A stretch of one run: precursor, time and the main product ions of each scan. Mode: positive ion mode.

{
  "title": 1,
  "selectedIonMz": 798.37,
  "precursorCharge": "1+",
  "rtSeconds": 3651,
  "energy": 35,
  "productMz": [343.22, 456.25, 571.40, 597.31, 669.37, 726.45, 753.41, 770.40, 780.41, 781.44],
  "rel_int": [4, 2, 2, 3, 100, 3, 4, 25, 11, 11]
}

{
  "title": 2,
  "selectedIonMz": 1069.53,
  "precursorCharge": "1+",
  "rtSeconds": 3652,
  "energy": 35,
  "productMz": [669.40, 798.42, 897.56, 940.64, 954.52, 980.53, 997.61, 998.58, 1007.66, 1008.49, 1011.61, 1023.66, 1025.15, 1025.77, 1034.47, 1041.55, 1050.87, 1051.59, 1052.68],
  "rel_int": [32, 4, 2, 3, 6, 8, 15, 13, 3, 2, 2, 4, 21, 44, 3, 100, 4, 52, 12]
}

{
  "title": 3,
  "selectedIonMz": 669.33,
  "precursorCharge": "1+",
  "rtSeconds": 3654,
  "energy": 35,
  "productMz": [309.30, 315.25, 326.17, 327.22, 343.26, 368.29, 394.26, 457.39, 458.45, 466.22, 478.32, 483.19, 530.28, 553.36, 554.41, 555.41, 567.39, 571.36, 581.38, 582.40, 597.39, 604.25, 607.32, 610.50, 623.40, 624.34, 625.55, 627.31, 634.46, 635.47, 639.42, 641.34, 647.04, 650.68, 651.50, 652.38],
  "rel_int": [3, 3, 5, 12, 31, 2, 5, 5, 5, 22, 3, 3, 3, 5, 13, 2, 4, 17, 2, 2, 100, 2, 4, 4, 3, 7, 4, 4, 8, 5, 6, 13, 2, 5, 14, 25]
}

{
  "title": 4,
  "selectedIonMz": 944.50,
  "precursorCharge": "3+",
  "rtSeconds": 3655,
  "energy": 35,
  "productMz": [526.54, 585.02, 641.51, 669.36, 676.78, 677.52, 717.35, 781.41, 832.50, 845.60, 897.47, 908.71, 909.42, 917.83, 923.12, 923.74, 924.58, 1022.62, 1069.53, 1082.10, 1082.74, 1090.82, 1151.69, 1168.58, 1169.66, 1170.72, 1245.13, 1245.83, 1252.67, 1281.86, 1343.27, 1352.82, 1353.75, 1363.72, 1451.89, 1452.88],
  "rel_int": [5, 10, 4, 10, 6, 4, 4, 7, 4, 3, 4, 11, 19, 10, 56, 100, 4, 4, 5, 9, 6, 10, 4, 10, 4, 3, 3, 4, 6, 7, 5, 8, 4, 4, 10, 5]
}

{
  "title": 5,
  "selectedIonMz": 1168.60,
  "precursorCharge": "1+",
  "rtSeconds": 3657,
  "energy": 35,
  "productMz": [669.42, 798.51, 1025.54, 1041.59, 1051.56, 1068.94, 1069.63, 1124.06, 1124.85, 1140.57, 1150.62, 1151.67],
  "rel_int": [14, 2, 3, 3, 4, 5, 39, 3, 2, 100, 5, 7]
}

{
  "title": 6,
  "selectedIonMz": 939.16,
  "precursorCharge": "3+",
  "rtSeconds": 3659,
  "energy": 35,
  "productMz": [526.40, 535.28, 584.89, 636.37, 641.55, 669.42, 677.09, 765.39, 893.54, 1006.61, 1069.59, 1074.35, 1081.78, 1090.65, 1091.34, 1135.64, 1168.59, 1169.68, 1170.93, 1236.03, 1236.81, 1237.74, 1281.67, 1282.71, 1286.52, 1335.45, 1336.27, 1347.67, 1352.76, 1353.81, 1364.70, 1451.79, 1452.81, 1463.72, 1464.70, 1534.69],
  "rel_int": [27, 26, 40, 20, 33, 62, 25, 48, 43, 41, 40, 55, 20, 32, 46, 30, 68, 27, 54, 29, 100, 50, 52, 23, 29, 43, 20, 28, 51, 32, 37, 73, 40, 24, 19, 22]
}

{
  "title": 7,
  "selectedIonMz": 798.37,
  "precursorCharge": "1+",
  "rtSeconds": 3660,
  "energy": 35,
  "productMz": [343.23, 597.35, 651.32, 669.41, 726.54, 753.54, 770.36, 779.91, 780.61, 781.58],
  "rel_int": [4, 3, 3, 100, 2, 3, 26, 2, 10, 10]
}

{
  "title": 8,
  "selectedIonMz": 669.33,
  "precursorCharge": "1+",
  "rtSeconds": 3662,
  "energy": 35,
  "productMz": [315.33, 326.14, 327.19, 343.21, 394.14, 397.11, 457.41, 458.26, 466.21, 478.26, 483.15, 495.19, 530.31, 553.26, 554.40, 567.32, 571.40, 572.45, 581.41, 582.29, 597.39, 607.41, 609.52, 610.44, 624.32, 625.46, 627.49, 633.74, 634.43, 635.28, 639.43, 641.38, 651.27, 652.34],
  "rel_int": [4, 4, 16, 28, 4, 2, 4, 4, 24, 2, 3, 3, 3, 5, 15, 3, 17, 2, 3, 3, 100, 3, 3, 3, 6, 3, 4, 3, 4, 6, 10, 16, 19, 34]
}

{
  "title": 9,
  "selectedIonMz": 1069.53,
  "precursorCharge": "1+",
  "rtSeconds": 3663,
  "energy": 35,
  "productMz": [669.36, 780.41, 798.42, 940.66, 954.53, 970.52, 980.38, 997.63, 998.63, 1007.65, 1008.45, 1023.67, 1024.93, 1025.64, 1034.52, 1039.50, 1041.53, 1051.01, 1051.67, 1052.60],
  "rel_int": [30, 3, 5, 4, 4, 2, 9, 15, 12, 3, 2, 4, 11, 55, 3, 2, 100, 6, 46, 11]
}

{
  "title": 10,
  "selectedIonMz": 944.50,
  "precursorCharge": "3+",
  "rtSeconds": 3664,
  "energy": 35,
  "productMz": [535.35, 584.86, 641.49, 668.84, 669.59, 677.09, 717.41, 781.46, 897.49, 909.17, 917.71, 922.88, 923.57, 925.44, 1022.53, 1050.25, 1069.59, 1081.56, 1082.49, 1090.98, 1151.58, 1168.64, 1169.71, 1170.84, 1245.15, 1252.45, 1253.63, 1281.66, 1282.79, 1294.46, 1343.51, 1352.77, 1353.70, 1380.58, 1451.84, 1452.81],
  "rel_int": [3, 4, 3, 3, 6, 5, 3, 4, 3, 17, 7, 5, 100, 2, 3, 2, 5, 3, 9, 7, 3, 7, 3, 4, 3, 6, 3, 5, 3, 2, 3, 6, 3, 3, 6, 3]
}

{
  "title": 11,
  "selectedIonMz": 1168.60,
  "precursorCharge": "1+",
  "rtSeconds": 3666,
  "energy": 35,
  "productMz": [669.48, 798.31, 1025.46, 1041.73, 1051.55, 1069.58, 1096.74, 1123.76, 1124.76, 1140.56, 1150.10, 1150.81, 1151.68],
  "rel_int": [15, 3, 4, 3, 4, 46, 2, 2, 5, 100, 3, 4, 6]
}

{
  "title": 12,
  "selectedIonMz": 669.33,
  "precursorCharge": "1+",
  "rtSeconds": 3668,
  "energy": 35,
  "productMz": [309.25, 315.15, 326.03, 327.06, 343.18, 351.17, 394.22, 441.30, 457.35, 458.34, 466.20, 483.29, 530.23, 538.41, 553.39, 554.39, 567.49, 571.29, 581.42, 582.35, 597.40, 607.30, 608.53, 610.36, 624.39, 625.59, 627.47, 634.39, 635.28, 639.47, 641.34, 650.48, 651.40, 652.37],
  "rel_int": [2, 4, 6, 14, 34, 2, 3, 2, 3, 3, 21, 4, 2, 2, 4, 13, 3, 16, 3, 2, 100, 3, 2, 4, 8, 3, 5, 6, 8, 9, 11, 2, 15, 32]
}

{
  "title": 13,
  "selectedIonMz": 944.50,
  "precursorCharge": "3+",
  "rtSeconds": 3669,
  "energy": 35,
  "productMz": [535.31, 584.89, 641.60, 669.45, 670.43, 677.05, 717.42, 781.34, 782.46, 798.34, 897.56, 909.23, 917.71, 923.06, 923.73, 1022.49, 1050.29, 1069.58, 1081.66, 1082.41, 1090.66, 1091.40, 1151.55, 1168.64, 1169.68, 1244.95, 1252.57, 1253.67, 1281.78, 1343.58, 1352.66, 1353.83, 1363.76, 1380.70, 1451.89, 1452.85],
  "rel_int": [2, 3, 4, 7, 3, 5, 3, 4, 2, 3, 3, 21, 7, 13, 100, 2, 2, 4, 2, 8, 4, 4, 3, 6, 4, 2, 4, 3, 4, 3, 6, 3, 2, 3, 7, 3]
}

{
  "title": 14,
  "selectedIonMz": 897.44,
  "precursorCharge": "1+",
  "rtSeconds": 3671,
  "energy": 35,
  "productMz": [669.38, 770.39, 798.40, 869.50, 879.46, 880.45],
  "rel_int": [35, 2, 100, 31, 4, 3]
}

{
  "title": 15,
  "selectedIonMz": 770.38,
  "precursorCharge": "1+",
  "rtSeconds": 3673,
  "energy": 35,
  "productMz": [669.39, 753.41],
  "rel_int": [100, 3]
}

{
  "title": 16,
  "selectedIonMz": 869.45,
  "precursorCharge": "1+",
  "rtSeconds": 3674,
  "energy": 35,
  "productMz": [597.45, 669.34, 693.48, 723.51, 770.40, 798.42, 839.44, 850.70, 851.50, 852.55],
  "rel_int": [3, 48, 5, 12, 3, 100, 24, 4, 7, 7]
}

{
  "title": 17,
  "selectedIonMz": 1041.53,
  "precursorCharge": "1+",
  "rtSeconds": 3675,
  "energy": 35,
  "productMz": [343.12, 466.38, 555.05, 597.47, 665.45, 669.50, 673.37, 694.87, 695.51, 794.38, 798.46, 812.23, 824.36, 880.42, 915.91, 928.57, 954.61, 963.71, 967.48, 968.13, 970.49, 980.54, 993.60, 997.70, 998.62, 1011.64, 1019.88, 1022.64, 1023.62, 1024.61, 1025.71],
  "rel_int": [6, 3, 4, 3, 24, 31, 4, 2, 29, 4, 8, 3, 6, 3, 2, 9, 13, 2, 2, 2, 4, 13, 3, 13, 17, 100, 5, 5, 17, 12, 2]
}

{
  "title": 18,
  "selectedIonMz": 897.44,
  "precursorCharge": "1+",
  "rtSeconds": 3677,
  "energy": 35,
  "productMz": [669.38, 780.33, 798.35, 869.49, 879.40, 880.53],
  "rel_int": [32, 2, 100, 34, 4, 5]
}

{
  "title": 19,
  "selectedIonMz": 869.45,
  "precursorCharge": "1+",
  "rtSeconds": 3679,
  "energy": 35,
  "productMz": [343.27, 456.14, 669.43, 693.53, 723.42, 781.38, 798.40, 839.51, 847.76, 850.39, 851.29, 852.46],
  "rel_int": [3, 2, 38, 7, 11, 2, 100, 19, 2, 2, 8, 6]
}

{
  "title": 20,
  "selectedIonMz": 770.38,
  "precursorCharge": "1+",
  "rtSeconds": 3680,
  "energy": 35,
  "productMz": [669.35, 752.78, 753.46],
  "rel_int": [100, 2, 4]
}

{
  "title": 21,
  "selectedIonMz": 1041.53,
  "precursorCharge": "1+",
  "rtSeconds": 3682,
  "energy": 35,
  "productMz": [339.29, 343.13, 369.33, 466.35, 555.43, 571.38, 597.42, 665.43, 668.90, 669.51, 673.30, 695.53, 770.51, 798.49, 824.47, 926.28, 927.62, 928.50, 953.84, 954.62, 967.68, 970.64, 980.53, 981.35, 993.48, 994.61, 997.38, 998.04, 998.70, 1004.87, 1006.33, 1011.60, 1020.74, 1022.73, 1023.59, 1024.58],
  "rel_int": [3, 3, 2, 6, 2, 2, 3, 18, 3, 41, 4, 32, 3, 9, 8, 2, 3, 14, 5, 13, 5, 6, 20, 2, 2, 4, 11, 6, 18, 2, 4, 100, 5, 7, 20, 12]
}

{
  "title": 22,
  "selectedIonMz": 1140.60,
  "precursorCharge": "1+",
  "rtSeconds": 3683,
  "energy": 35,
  "productMz": [554.38, 555.29, 572.33, 624.26, 639.47, 669.41, 693.57, 723.41, 798.44, 852.44, 878.46, 954.67, 980.78, 981.65, 999.29, 1009.04, 1025.82, 1034.52, 1041.53, 1051.45, 1052.62, 1069.60, 1079.11, 1095.96, 1096.82, 1104.36, 1107.52, 1108.60, 1110.63, 1115.84, 1118.66, 1121.21, 1122.14, 1122.83, 1123.68, 1127.59],
  "rel_int": [3, 4, 3, 3, 4, 54, 12, 19, 7, 9, 4, 5, 3, 4, 10, 4, 6, 5, 11, 6, 7, 68, 5, 4, 18, 4, 5, 4, 100, 4, 4, 9, 12, 22, 19, 5]
}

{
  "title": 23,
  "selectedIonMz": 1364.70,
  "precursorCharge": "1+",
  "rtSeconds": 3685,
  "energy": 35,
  "productMz": [747.31, 1002.43, 1100.85, 1101.75, 1119.35, 1200.60, 1201.65, 1218.44, 1219.45, 1281.69, 1282.67, 1299.63, 1300.80, 1310.01, 1319.83, 1326.92, 1327.91, 1328.73, 1329.65, 1336.24, 1342.71, 1343.75, 1345.46, 1346.60, 1347.65],
  "rel_int": [3, 2, 3, 5, 4, 9, 4, 8, 3, 2, 4, 18, 9, 3, 3, 3, 3, 4, 8, 2, 3, 3, 4, 70, 100]
}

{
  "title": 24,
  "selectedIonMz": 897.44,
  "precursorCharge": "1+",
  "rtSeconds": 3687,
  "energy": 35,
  "productMz": [669.45, 770.51, 780.33, 798.37, 869.48, 878.73, 879.55, 880.54],
  "rel_int": [34, 2, 2, 100, 35, 3, 4, 4]
}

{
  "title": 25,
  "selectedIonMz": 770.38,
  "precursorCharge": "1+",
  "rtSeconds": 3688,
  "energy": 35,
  "productMz": [343.29, 669.37, 751.81, 752.72, 753.52],
  "rel_int": [2, 100, 3, 2, 3]
}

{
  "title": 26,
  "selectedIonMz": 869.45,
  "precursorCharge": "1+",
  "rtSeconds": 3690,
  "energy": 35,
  "productMz": [343.29, 669.47, 693.45, 723.40, 728.57, 781.49, 798.40, 822.49, 824.57, 839.56, 850.54, 851.41, 852.46],
  "rel_int": [2, 40, 5, 12, 3, 2, 100, 3, 2, 23, 9, 11, 6]
}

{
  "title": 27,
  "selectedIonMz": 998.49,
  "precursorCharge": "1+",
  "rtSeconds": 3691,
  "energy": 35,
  "productMz": [669.40, 670.60, 780.45, 798.35, 897.61, 926.18, 936.73, 954.53, 955.64, 962.88, 967.50, 968.43, 970.45, 979.81, 980.54, 981.71],
  "rel_int": [29, 2, 2, 4, 3, 2, 3, 63, 3, 5, 5, 6, 22, 15, 100, 6]
}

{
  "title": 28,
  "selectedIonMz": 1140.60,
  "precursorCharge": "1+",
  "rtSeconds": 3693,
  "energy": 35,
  "productMz": [343.41, 554.73, 669.40, 693.35, 723.45, 770.48, 798.39, 852.61, 880.55, 954.63, 980.57, 990.68, 999.53, 1024.09, 1041.46, 1051.86, 1059.63, 1066.63, 1069.62, 1086.43, 1093.92, 1094.97, 1096.27, 1096.92, 1098.04, 1104.27, 1105.62, 1110.68, 1113.12, 1115.04, 1116.73, 1119.27, 1120.48, 1121.78, 1122.75, 1123.78],
  "rel_int": [7, 6, 47, 19, 28, 8, 17, 16, 7, 5, 5, 5, 13, 5, 11, 10, 7, 5, 99, 11, 8, 7, 18, 22, 7, 10, 8, 100, 16, 8, 6, 6, 6, 18, 51, 22]
}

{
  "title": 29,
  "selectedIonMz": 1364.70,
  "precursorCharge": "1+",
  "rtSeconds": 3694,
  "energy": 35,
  "productMz": [712.16, 747.34, 974.66, 989.69, 1083.64, 1101.74, 1102.60, 1154.57, 1200.13, 1200.99, 1201.83, 1218.57, 1225.40, 1263.24, 1299.78, 1300.69, 1308.85, 1318.40, 1322.04, 1328.72, 1329.79, 1343.63, 1345.79, 1346.72, 1347.73],
  "rel_int": [2, 3, 2, 2, 2, 5, 2, 3, 2, 8, 2, 4, 2, 2, 15, 13, 3, 3, 2, 5, 6, 3, 19, 63, 100]
}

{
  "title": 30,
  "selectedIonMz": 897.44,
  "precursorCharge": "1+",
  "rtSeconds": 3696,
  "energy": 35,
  "productMz": [343.23, 669.41, 770.37, 798.42, 850.98, 852.03, 869.45, 878.28, 878.96, 879.74, 880.73],
  "rel_int": [3, 33, 2, 100, 3, 3, 42, 4, 5, 7, 2]
}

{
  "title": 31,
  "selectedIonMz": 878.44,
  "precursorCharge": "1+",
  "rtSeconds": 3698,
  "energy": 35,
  "productMz": [438.34, 480.45, 551.23, 579.18, 648.55, 650.42, 651.51, 664.53, 747.35, 761.47, 763.49, 764.75, 765.52, 779.06, 779.70, 792.03, 793.34, 816.58, 818.69, 820.81, 831.85, 832.69, 833.46, 834.45, 839.13, 841.53, 842.52, 843.42, 847.84, 849.68, 850.47, 857.86, 859.41, 860.40, 861.39, 863.53],
  "rel_int": [6, 5, 11, 6, 6, 6, 11, 11, 11, 10, 9, 11, 41, 5, 7, 5, 5, 8, 10, 5, 15, 13, 19, 10, 5, 8, 7, 17, 5, 7, 54, 6, 39, 100, 91, 5]
}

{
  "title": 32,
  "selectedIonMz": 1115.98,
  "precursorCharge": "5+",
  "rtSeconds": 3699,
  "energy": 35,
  "productMz": [758.41, 878.61, 932.42, 964.39, 1045.63, 1056.02, 1069.65, 1073.10, 1087.25, 1094.69, 1095.93, 1097.04, 1097.79, 1098.79, 1099.58, 1100.45, 1102.72, 1103.36, 1159.50, 1175.20, 1176.45, 1184.06, 1185.38, 1200.09, 1201.08, 1208.10, 1212.82, 1229.00, 1240.59, 1257.35, 1266.04, 1285.77, 1329.84, 1343.86, 1344.59, 1445.27],
  "rel_int": [15, 15, 15, 30, 15, 25, 26, 13, 18, 34, 15, 24, 37, 23, 39, 18, 25, 100, 15, 22, 12, 17, 17, 27, 17, 15, 21, 44, 13, 19, 12, 19, 16, 22, 11, 15]
}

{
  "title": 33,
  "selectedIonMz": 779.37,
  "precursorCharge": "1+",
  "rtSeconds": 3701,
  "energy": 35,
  "productMz": [437.23, 480.30, 533.47, 534.32, 551.29, 591.40, 593.51, 608.40, 619.17, 630.70, 642.78, 646.36, 647.29, 648.26, 664.42, 666.32, 692.96, 707.14, 715.76, 719.87, 732.68, 733.66, 734.63, 735.42, 742.20, 743.13, 744.36, 749.07, 750.76, 751.52, 755.92, 758.63, 760.68, 761.50, 762.52, 779.63],
  "rel_int": [16, 23, 9, 12, 28, 9, 7, 7, 12, 8, 14, 8, 17, 6, 41, 36, 6, 8, 9, 17, 26, 10, 18, 8, 6, 24, 27, 8, 9, 31, 7, 13, 90, 100, 98, 9]
}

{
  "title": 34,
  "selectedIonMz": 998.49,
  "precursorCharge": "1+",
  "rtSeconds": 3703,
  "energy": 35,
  "productMz": [343.38, 669.31, 798.47, 851.67, 862.22, 872.92, 909.75, 928.18, 933.77, 934.88, 935.85, 938.63, 939.74, 944.24, 950.61, 951.82, 952.70, 953.55, 954.47, 955.30, 956.56, 960.05, 961.32, 962.51, 965.83, 966.99, 967.86, 968.78, 969.92, 970.69, 977.36, 978.09, 979.72, 980.53, 983.30, 998.28],
  "rel_int": [3, 23, 3, 3, 3, 3, 3, 4, 4, 3, 3, 7, 5, 3, 3, 17, 7, 10, 46, 3, 3, 3, 10, 5, 3, 5, 5, 7, 3, 13, 7, 3, 38, 100, 7, 3]
}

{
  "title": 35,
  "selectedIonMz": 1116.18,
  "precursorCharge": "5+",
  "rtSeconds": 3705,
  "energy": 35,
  "productMz": [927.44, 958.97, 964.16, 985.30, 1045.69, 1054.11, 1056.39, 1069.62, 1072.73, 1083.08, 1097.52, 1098.53, 1099.94, 1102.97, 1103.62, 1131.43, 1146.95, 1175.34, 1177.56, 1195.37, 1200.28, 1213.17, 1220.93, 1224.68, 1228.14, 1229.27, 1257.24, 1269.63, 1282.13, 1285.63, 1291.25, 1334.35, 1335.04, 1343.28, 1413.65, 1445.78],
  "rel_int": [31, 55, 48, 22, 22, 29, 47, 42, 22, 29, 79, 45, 50, 100, 71, 28, 30, 39, 31, 29, 64, 32, 29, 24, 31, 44, 96, 24, 22, 63, 23, 22, 23, 41, 37, 41]
}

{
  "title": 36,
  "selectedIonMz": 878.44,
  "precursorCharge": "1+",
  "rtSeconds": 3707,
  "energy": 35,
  "productMz": [438.18, 480.39, 550.83, 579.13, 619.50, 647.69, 650.45, 664.31, 666.46, 692.37, 741.48, 742.40, 744.33, 747.52, 761.35, 763.64, 764.78, 765.55, 779.45, 810.51, 814.90, 815.79, 818.55, 819.43, 831.70, 832.67, 833.63, 841.62, 842.61, 843.53, 850.38, 858.35, 859.67, 860.58, 861.56, 878.22],
  "rel_int": [6, 5, 6, 6, 6, 5, 5, 16, 5, 7, 7, 6, 6, 7, 17, 10, 8, 43, 12, 7, 5, 6, 19, 7, 25, 8, 22, 22, 13, 17, 81, 11, 73, 89, 100, 6]
}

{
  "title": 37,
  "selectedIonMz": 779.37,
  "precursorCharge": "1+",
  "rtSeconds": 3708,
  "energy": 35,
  "productMz": [409.17, 480.28, 506.35, 523.50, 534.29, 551.29, 619.40, 631.12, 633.19, 636.57, 642.51, 646.46, 647.45, 648.27, 649.39, 664.29, 665.19, 666.25, 707.74, 714.75, 718.42, 719.96, 732.84, 733.80, 734.42, 735.07, 743.20, 744.38, 747.78, 751.31, 758.88, 760.11, 760.81, 761.58, 762.49, 769.85],
  "rel_int": [6, 20, 6, 7, 7, 23, 7, 7, 8, 6, 6, 7, 10, 6, 14, 43, 5, 26, 5, 6, 7, 7, 23, 12, 18, 10, 18, 24, 7, 32, 17, 22, 100, 87, 69, 8]
}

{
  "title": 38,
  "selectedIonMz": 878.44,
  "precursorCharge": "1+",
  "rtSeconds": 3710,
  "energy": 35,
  "productMz": [536.72, 550.98, 579.39, 648.45, 650.02, 651.54, 664.58, 692.53, 741.83, 742.90, 746.96, 749.51, 761.47, 762.91, 763.70, 764.87, 765.53, 779.50, 784.61, 814.82, 818.22, 819.02, 831.68, 832.67, 833.55, 834.57, 842.29, 843.31, 845.97, 850.41, 854.81, 857.98, 858.90, 859.79, 860.63, 861.55],
  "rel_int": [5, 9, 5, 5, 5, 7, 4, 9, 6, 5, 5, 7, 8, 7, 7, 7, 41, 6, 4, 5, 10, 14, 19, 14, 10, 7, 21, 13, 4, 50, 5, 13, 11, 73, 100, 68]
}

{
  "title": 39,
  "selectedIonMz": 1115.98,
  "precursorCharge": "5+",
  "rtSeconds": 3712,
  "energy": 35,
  "productMz": [932.35, 942.75, 964.51, 1004.40, 1011.43, 1017.04, 1040.14, 1043.18, 1045.77, 1053.57, 1069.66, 1071.98, 1083.23, 1093.31, 1096.43, 1097.33, 1098.06, 1099.33, 1100.18, 1103.09, 1103.74, 1147.19, 1167.75, 1176.05, 1199.89, 1202.05, 1213.28, 1229.07, 1257.21, 1265.91, 1266.85, 1269.84, 1285.42, 1322.04, 1325.85, 1383.48],
  "rel_int": [16, 15, 37, 15, 16, 17, 17, 19, 16, 17, 15, 24, 19, 21, 18, 52, 21, 46, 21, 100, 27, 22, 19, 19, 40, 23, 20, 33, 48, 15, 17, 22, 35, 17, 16, 17]
}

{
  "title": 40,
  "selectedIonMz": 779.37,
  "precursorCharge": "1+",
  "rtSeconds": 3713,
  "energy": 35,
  "productMz": [252.21, 437.37, 480.40, 533.33, 534.38, 551.49, 618.48, 636.58, 643.16, 646.16, 646.96, 647.65, 650.39, 664.50, 665.78, 666.40, 677.27, 684.85, 693.02, 693.91, 719.01, 719.87, 724.60, 732.69, 733.81, 734.78, 740.78, 742.83, 743.71, 744.47, 751.16, 751.84, 758.85, 760.75, 761.55, 762.28],
  "rel_int": [6, 12, 17, 6, 13, 19, 7, 8, 7, 7, 6, 16, 5, 34, 14, 18, 6, 6, 6, 6, 9, 17, 7, 24, 13, 19, 5, 20, 9, 13, 15, 5, 9, 100, 35, 70]
}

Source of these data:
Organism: Homo sapiens
MS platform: Thermo LTQ XL
Preparation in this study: Sweat pooled, frozen, lyophilized; SDS-PAGE in 2 gels (175 ug peptides or 2 ug protein), slices excised, in-gel digested, reversed-phase nanoLC-MS/MS (Easy-Spray PepMap) on LTQ XL.
Study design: In-gel proteomic characterization of pooled exercise-induced sweat to deepen coverage of the sweat protein content. Pooled sweat was separated on two SDS-PAGE gels with different loading (peptide-based vs protein-based), and gel slices were analysed.
Material: sweat
Method: gel loaded with 175ug_Peptide
Treatment: exercise on treadmill
Fraction: gel slice 6
Dataset: The in-gel proteomic characterization of exercise-induced sweat - (part III)
Accession: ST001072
